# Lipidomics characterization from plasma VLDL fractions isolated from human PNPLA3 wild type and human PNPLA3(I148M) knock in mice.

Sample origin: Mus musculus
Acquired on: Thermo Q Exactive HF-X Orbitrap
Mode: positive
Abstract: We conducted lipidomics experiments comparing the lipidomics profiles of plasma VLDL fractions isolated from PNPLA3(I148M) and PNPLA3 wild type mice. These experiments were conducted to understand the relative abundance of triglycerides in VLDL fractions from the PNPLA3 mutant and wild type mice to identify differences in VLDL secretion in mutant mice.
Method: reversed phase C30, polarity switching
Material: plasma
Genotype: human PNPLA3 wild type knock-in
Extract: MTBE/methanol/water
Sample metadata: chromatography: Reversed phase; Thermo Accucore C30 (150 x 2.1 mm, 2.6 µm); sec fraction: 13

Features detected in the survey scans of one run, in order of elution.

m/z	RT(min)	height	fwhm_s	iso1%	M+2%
388.2543	0.05	4.7e5	4	-	-
760.5810	0.05	4.7e5	4	42	-
201.0083	0.05	4.4e5	6	-	-
256.0867	0.05	4.1e5	6	-	-
237.1710	0.05	4.0e5	4	-	-
354.3368	0.05	3.7e5	4	-	-
223.0148	0.05	3.5e5	4	-	-
457.2775	0.05	3.5e5	4	-	-
261.1306	0.05	3.5e5	4	-	-
281.1354	0.05	3.5e5	4	-	-
244.1406	0.05	3.4e5	4	-	-
251.1503	0.05	3.3e5	4	-	-
498.4006	0.05	3.3e5	4	-	-
338.3419	0.05	3.2e5	4	-	-
214.1299	0.05	3.2e5	4	-	-
246.1278	0.05	3.1e5	4	-	-
205.1449	0.05	2.9e5	4	-	-
432.2805	0.05	2.9e5	4	-	-
319.1726	0.05	2.8e5	4	-	-
331.1724	0.05	2.8e5	4	-	-
243.1088	0.05	2.8e5	4	-	-
230.0051	0.05	2.6e5	4	-	-
266.2226	0.05	2.6e5	4	-	-
215.1140	0.05	2.4e5	4	-	-
240.1452	0.05	2.4e5	4	-	-
268.1398	0.05	2.3e5	4	-	-
411.3509	0.05	2.3e5	4	-	-
230.1244	0.05	2.2e5	4	-	-
226.9516	0.05	2.1e5	4	-	-
253.1411	0.05	2.1e5	4	-	-
211.1441	0.05	2.0e5	4	-	-
333.1882	0.05	2.0e5	4	-	-
237.1346	0.05	2.0e5	4	-	-
254.1248	0.05	2.0e5	4	-	-
255.1815	0.05	2.0e5	4	-	-
327.2014	0.05	1.9e5	4	-	-
280.2637	0.05	1.9e5	4	-	-
376.3189	0.05	1.9e5	4	-	-
359.1672	0.05	1.8e5	4	-	-
213.0983	0.05	1.8e5	4	-	-
